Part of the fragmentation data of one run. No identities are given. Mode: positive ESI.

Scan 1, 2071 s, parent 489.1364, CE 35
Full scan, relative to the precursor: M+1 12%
241.182 1
308.218 1
327.139 2
341.216 2
403.290 3
445.254 100
471.086 7

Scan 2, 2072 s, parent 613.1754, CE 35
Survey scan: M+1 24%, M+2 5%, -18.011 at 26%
189.106 2
207.101 2
404.970 1
433.032 2
441.201 1
451.267 3
457.281 3
475.244 9
493.046 3
499.154 1
541.193 3
559.120 9
577.133 69
595.138 100

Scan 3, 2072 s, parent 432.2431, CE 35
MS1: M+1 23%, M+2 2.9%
133.011 1
147.044 2
253.095 100

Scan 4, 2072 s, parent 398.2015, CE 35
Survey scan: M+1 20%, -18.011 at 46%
136.943 13
149.931 8
166.890 17
189.168 6
190.951 5
192.024 5
214.985 6
216.138 8
218.142 7
230.910 44
232.215 10
233.909 6
248.103 8
281.061 17
294.102 7
294.743 11
304.190 5
311.117 20
316.795 9
326.074 6
336.248 5
351.900 7
354.107 11
362.264 10
371.008 5
380.137 100
381.130 9
384.127 9

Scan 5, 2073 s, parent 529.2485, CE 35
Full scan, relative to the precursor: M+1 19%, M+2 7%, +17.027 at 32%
189.066 13
191.132 18
207.145 6
208.882 9
304.172 3
319.035 3
325.314 5
332.035 6
349.219 6
353.001 11
367.149 34
399.074 3
408.955 10
421.079 4
422.167 6
427.237 12
439.082 4
445.385 5
448.344 8
453.295 5
464.702 5
467.345 3
484.008 3
484.974 7
492.999 3
505.819 11
511.124 100
519.904 11

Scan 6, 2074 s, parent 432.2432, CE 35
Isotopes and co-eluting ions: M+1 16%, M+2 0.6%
133.005 1
147.040 1
253.085 100

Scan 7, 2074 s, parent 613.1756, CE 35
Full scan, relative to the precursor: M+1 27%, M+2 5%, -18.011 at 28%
189.113 1
208.089 3
244.978 1
405.008 1
406.230 3
416.254 11
422.399 4
429.153 1
442.285 1
451.964 5
453.267 1
476.034 5
482.025 1
484.476 1
490.201 1
494.005 4
497.971 1
512.265 5
527.288 1
540.394 1
542.029 3
548.328 4
560.028 16
570.390 3
578.193 86
596.149 100
597.243 1

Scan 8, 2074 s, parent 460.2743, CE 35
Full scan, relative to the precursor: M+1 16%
133.005 2
147.050 4
177.015 1
208.939 2
253.059 100

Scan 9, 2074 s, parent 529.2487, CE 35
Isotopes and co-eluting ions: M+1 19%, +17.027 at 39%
190.894 13
207.144 10
209.070 13
245.198 5
283.252 6
285.252 9
288.060 7
304.161 10
307.341 10
311.155 5
313.202 9
313.894 6
349.426 9
353.195 15
367.182 17
409.081 8
427.198 12
445.210 7
449.250 6
469.521 7
476.822 10
479.141 7
485.067 19
491.540 10
511.128 100
511.740 16
512.367 8
520.459 18

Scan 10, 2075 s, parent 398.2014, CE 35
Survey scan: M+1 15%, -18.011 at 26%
117.035 6
121.095 12
160.069 7
168.090 10
174.788 6
200.023 7
205.168 9
230.186 20
231.161 37
232.051 43
258.238 11
265.967 11
276.251 19
281.156 10
282.273 6
293.231 8
294.241 13
295.126 9
298.948 15
312.139 7
330.246 14
352.118 30
354.129 18
357.351 14
362.024 11
380.194 100
381.213 8
382.928 7

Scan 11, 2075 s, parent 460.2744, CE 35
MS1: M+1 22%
132.969 1
147.079 4
177.065 1
253.090 100

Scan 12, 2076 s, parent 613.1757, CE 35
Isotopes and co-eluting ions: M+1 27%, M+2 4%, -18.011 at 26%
199.204 2
290.230 2
327.203 4
348.146 4
366.227 4
389.991 2
406.146 5
433.662 3
434.360 6
438.142 20
441.329 5
452.088 15
457.870 3
475.179 5
476.228 6
493.853 8
500.486 2
508.959 4
528.294 4
532.674 6
550.391 2
560.281 13
570.302 9
577.472 12
578.232 100
595.626 16
596.303 97
597.220 7

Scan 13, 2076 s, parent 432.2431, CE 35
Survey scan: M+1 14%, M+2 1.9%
133.085 2
147.028 3
147.965 2
253.079 77
254.090 100
271.154 2
387.206 1
415.286 2
423.899 1

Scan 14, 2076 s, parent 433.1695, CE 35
133.016 1
147.102 2
253.056 100
254.111 3

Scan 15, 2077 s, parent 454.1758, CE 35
206.146 2
291.152 20
292.217 19
316.040 1
322.283 1
368.438 1
400.438 1
408.209 1
410.397 5
412.279 2
417.323 5
418.211 13
435.257 35
436.346 100
437.332 1

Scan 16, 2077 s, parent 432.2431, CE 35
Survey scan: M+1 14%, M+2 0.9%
133.080 3
146.997 2
253.071 80
254.151 100
415.381 2

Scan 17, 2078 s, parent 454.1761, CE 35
204.791 1
206.202 12
243.734 1
247.079 2
273.163 3
273.967 1
291.140 27
292.095 17
294.252 2
369.356 3
394.276 1
410.419 7
411.204 3
412.056 1
417.251 11
418.349 15
435.220 42
436.274 100
437.301 4

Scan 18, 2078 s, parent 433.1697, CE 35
133.083 1
147.051 1
253.087 100
254.161 3

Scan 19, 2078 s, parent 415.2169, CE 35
121.041 5
139.078 9
149.003 13
167.074 44
173.110 7
179.188 6
190.975 5
212.917 4
221.152 5
230.947 14
247.134 11
249.121 4
257.125 15
275.117 20
277.129 6
333.721 6
339.110 15
351.299 10
353.285 11
357.188 15
369.215 18
371.726 4
379.175 25
384.698 8
387.252 30
397.129 100
400.149 4
408.826 7

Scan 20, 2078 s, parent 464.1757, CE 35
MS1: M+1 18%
144.976 8
158.975 4
162.923 19
176.888 2
249.227 1
252.222 3
253.112 2
266.761 4
270.735 4
285.204 2
288.066 3
301.116 3
302.200 5
303.062 5
320.139 18
320.876 100
334.146 1
338.107 8
338.932 77
356.056 3
410.884 1
428.453 4
446.140 3
446.772 3

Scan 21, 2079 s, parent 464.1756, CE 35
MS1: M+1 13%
145.050 6
158.822 3
162.832 24
176.882 1
249.013 2
253.235 1
254.133 1
266.722 4
271.008 3
288.011 3
301.032 2
302.097 5
302.949 7
318.979 1
320.127 16
320.846 100
338.761 84
356.106 4
428.694 3
445.670 2
446.484 4

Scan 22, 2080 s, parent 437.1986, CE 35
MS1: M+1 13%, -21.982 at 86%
275.105 100
276.143 5
317.265 2

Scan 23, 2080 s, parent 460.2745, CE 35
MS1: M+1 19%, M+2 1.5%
133.065 2
146.954 3
148.023 2
253.028 71
254.177 100
299.252 1
425.258 1
443.217 3

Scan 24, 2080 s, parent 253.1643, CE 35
88.962 32
102.934 83
126.898 1
132.934 90
146.964 100
151.038 3
165.088 10
177.055 30
190.918 4
192.962 1
197.123 1
207.017 3
209.031 15
217.261 1
221.057 6
225.096 1
230.208 2
235.123 13

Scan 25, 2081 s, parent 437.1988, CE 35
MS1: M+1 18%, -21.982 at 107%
275.126 100
276.238 5
317.222 2

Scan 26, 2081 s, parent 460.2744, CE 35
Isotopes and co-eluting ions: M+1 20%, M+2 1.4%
146.978 3
147.884 3
177.032 2
209.054 1
253.097 90
254.065 100
313.081 1
443.140 4

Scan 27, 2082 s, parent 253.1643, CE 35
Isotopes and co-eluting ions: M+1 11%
88.974 37
102.972 96
133.002 100
147.054 97
164.936 15
177.080 36
190.851 2
207.169 2
209.000 19
221.047 7
235.096 10

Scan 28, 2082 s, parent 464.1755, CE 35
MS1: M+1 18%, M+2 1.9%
145.054 9
145.979 4
158.999 4
162.873 32
163.917 9
253.214 2
253.904 3
267.757 3
284.908 5
285.865 2
287.976 4
288.985 3
303.188 20
304.009 5
320.171 18
320.876 86
321.849 100
322.912 1
335.266 2
338.837 74
339.902 81
356.217 5
357.192 7
411.933 2
421.294 1
429.657 3
447.307 15
448.013 2

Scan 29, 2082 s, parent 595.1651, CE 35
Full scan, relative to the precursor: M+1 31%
272.187 2
356.185 1
380.158 2
410.190 2
422.271 2
428.215 2
440.185 2
457.182 8
458.165 37
475.266 2
476.264 11
481.125 1
482.194 7
500.084 7
512.050 13
524.203 9
530.089 17
542.082 10
560.133 29
577.565 6
578.175 100

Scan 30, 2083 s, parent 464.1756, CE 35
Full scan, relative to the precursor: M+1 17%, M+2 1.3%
144.934 11
146.002 2
160.100 2
162.839 24
163.956 7
216.979 2
235.022 2
252.786 3
270.932 4
271.873 4
284.950 4
285.880 3
289.104 4
303.060 13
303.978 9
319.825 6
320.835 100
321.912 96
338.213 12
338.897 61
339.910 72
356.299 2
357.202 4
412.016 2
429.266 4
429.919 2
447.149 12
447.845 5

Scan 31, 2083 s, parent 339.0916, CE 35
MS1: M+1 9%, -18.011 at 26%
159.123 9
162.976 13
174.943 12
177.079 10
205.104 7
211.038 7
230.893 7
233.007 6
251.092 7
256.984 7
261.108 18
263.087 6
277.265 10
291.084 16
292.300 6
293.228 19
295.189 24
296.286 11
297.165 10
303.149 52
311.161 31
312.215 12
318.129 9
320.693 54
321.314 100
322.122 7
330.202 10
333.108 20

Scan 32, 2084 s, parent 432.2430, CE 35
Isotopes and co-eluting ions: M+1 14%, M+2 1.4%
133.019 2
134.938 1
147.030 3
176.922 1
253.093 97
254.115 100
255.089 92
381.256 2
416.126 2

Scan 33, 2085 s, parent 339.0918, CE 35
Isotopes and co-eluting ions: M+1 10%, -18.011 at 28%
157.054 6
159.012 7
177.049 21
211.251 4
214.051 4
215.129 9
223.203 6
225.077 6
231.219 9
234.249 7
247.193 5
252.295 4
259.219 9
260.991 10
279.066 14
282.251 7
283.278 6
285.154 9
291.121 28
293.214 12
295.163 28
297.200 16
303.252 39
306.975 8
311.262 47
321.071 100
323.384 13
330.156 5

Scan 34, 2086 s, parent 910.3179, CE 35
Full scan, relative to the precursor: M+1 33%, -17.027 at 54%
646.363 100
724.223 15
777.306 94
778.679 37
796.364 9
862.483 34
892.519 43

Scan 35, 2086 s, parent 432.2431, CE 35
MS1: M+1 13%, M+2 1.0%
133.062 3
133.949 1
147.061 2
148.017 1
149.154 2
227.119 1
253.172 97
254.150 67
255.030 100
381.246 2
416.342 1

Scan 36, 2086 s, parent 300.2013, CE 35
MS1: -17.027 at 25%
138.027 1
219.876 1
258.060 1
268.338 1
272.035 4
273.077 1
282.116 9
283.221 100
285.967 59

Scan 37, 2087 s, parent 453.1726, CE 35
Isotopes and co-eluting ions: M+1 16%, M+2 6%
167.087 4
187.070 4
255.071 6
272.195 3
273.338 5
284.044 8
291.166 100
320.719 6
329.189 6
343.106 3
364.955 9
367.377 2
377.044 3
398.411 5
407.096 15
411.246 8
417.192 3
435.221 14

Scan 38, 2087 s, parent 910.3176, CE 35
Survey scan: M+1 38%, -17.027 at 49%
464.737 22
474.187 46
532.590 11
645.458 22
734.004 36
760.432 15
777.057 26
778.402 100
820.133 16
856.257 26
892.239 63

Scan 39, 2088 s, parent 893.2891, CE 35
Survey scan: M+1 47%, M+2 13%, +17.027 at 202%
304.251 24
323.187 20
420.243 26
423.195 25
428.671 17
446.804 14
465.253 18
496.662 60
521.485 16
591.703 20
627.709 17
663.621 35
664.529 30
683.525 48
761.318 100
763.376 22
803.692 31
857.506 38
875.518 17

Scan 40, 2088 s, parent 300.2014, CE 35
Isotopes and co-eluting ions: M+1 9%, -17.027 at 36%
150.938 1
174.007 1
176.956 1
191.903 1
194.219 2
203.145 1
254.105 4
258.140 1
268.112 9
268.834 3
272.191 3
276.271 2
282.279 10
283.158 45
286.141 100
289.959 1

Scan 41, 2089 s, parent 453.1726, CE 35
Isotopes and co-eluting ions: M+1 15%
138.983 3
204.053 1
217.164 2
249.147 3
253.133 1
262.922 7
277.151 10
291.228 100
322.944 2
333.231 3
351.197 2
363.268 2
365.322 6
393.185 5
407.246 22
408.964 2
411.267 7
417.375 6
434.198 2
435.453 16
444.357 6

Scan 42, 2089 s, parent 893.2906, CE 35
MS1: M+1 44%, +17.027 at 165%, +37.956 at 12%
277.052 23
309.153 22
396.124 42
489.177 32
501.137 14
501.845 100
611.158 31
645.493 21
653.903 33
713.411 14
720.136 28
730.946 44
752.911 27
875.807 36

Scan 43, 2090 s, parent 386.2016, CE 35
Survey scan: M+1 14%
144.989 14
223.053 45
223.859 36
267.135 32
273.088 12
284.915 16
314.329 49
325.996 24
341.372 9
342.065 26
352.762 10
355.157 19
356.127 43
356.786 8
357.813 45
359.341 23
368.216 100

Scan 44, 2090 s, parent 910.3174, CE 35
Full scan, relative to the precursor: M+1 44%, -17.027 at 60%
465.451 45
554.832 47
557.344 28
582.177 18
617.076 37
689.525 27
749.336 92
779.365 53
781.241 100
857.708 32
893.575 25

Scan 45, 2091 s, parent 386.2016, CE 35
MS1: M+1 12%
186.142 10
269.172 29
304.057 8
310.037 14
311.990 14
312.761 16
317.314 14
326.341 26
340.372 100
354.234 13
357.082 11
359.257 43
368.949 21

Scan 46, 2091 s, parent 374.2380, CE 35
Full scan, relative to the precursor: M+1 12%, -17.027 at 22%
191.079 17
192.168 8
194.220 14
199.892 8
209.879 18
250.993 36
254.936 17
256.069 17
257.005 8
258.185 5
272.128 6
284.035 6
288.135 16
307.114 6
312.220 6
319.152 11
329.903 9
345.339 6
346.175 22
347.065 100
356.302 9
357.074 31

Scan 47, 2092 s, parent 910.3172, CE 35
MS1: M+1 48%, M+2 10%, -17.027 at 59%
313.056 77
433.130 45
463.106 44
464.915 58
466.257 58
475.255 88
573.204 87
687.303 82
707.034 78
734.541 35
784.950 30
821.618 82
847.116 60
893.332 100

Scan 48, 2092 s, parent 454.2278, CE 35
246.256 9
249.010 42
266.837 8
272.917 9
286.138 8
292.250 100
300.118 14
368.351 19
380.081 11
393.148 13
393.952 19
401.015 33
407.148 9
408.425 17
411.252 17
412.167 36
418.458 24
419.283 11
436.367 69

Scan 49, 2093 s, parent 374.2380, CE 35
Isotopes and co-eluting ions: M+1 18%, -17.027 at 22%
169.831 2
200.879 3
241.993 8
247.790 4
255.068 7
255.980 3
262.256 3
312.036 4
315.205 4
315.845 2
319.226 5
326.305 2
329.988 4
331.216 2
332.089 2
346.121 10
347.274 25
357.159 100

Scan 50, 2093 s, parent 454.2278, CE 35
206.198 25
248.951 4
249.886 8
272.277 7
291.294 90
292.219 98
306.227 19
322.243 19
334.125 13
365.821 22
394.293 37
399.887 24
401.209 41
408.188 12
409.958 6
412.182 39
418.853 26
425.287 29
436.112 100

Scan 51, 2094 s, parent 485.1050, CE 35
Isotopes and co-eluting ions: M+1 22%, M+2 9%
173.068 2
191.187 7
305.087 2
309.060 100
376.974 1
401.221 2
431.113 2
449.261 2
466.274 4
467.293 25

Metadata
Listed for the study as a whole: Petroselinum crispum, blank sample
Instrument: LTQ-FT (Thermo Fisher Scientific)
Sample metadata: treatment: greenhouse grown, 15N labeled; tissue: shoot; cultivar: Paramount; organism: Petroselinum crispum
Study: LC-MS analysis of parsley
Repository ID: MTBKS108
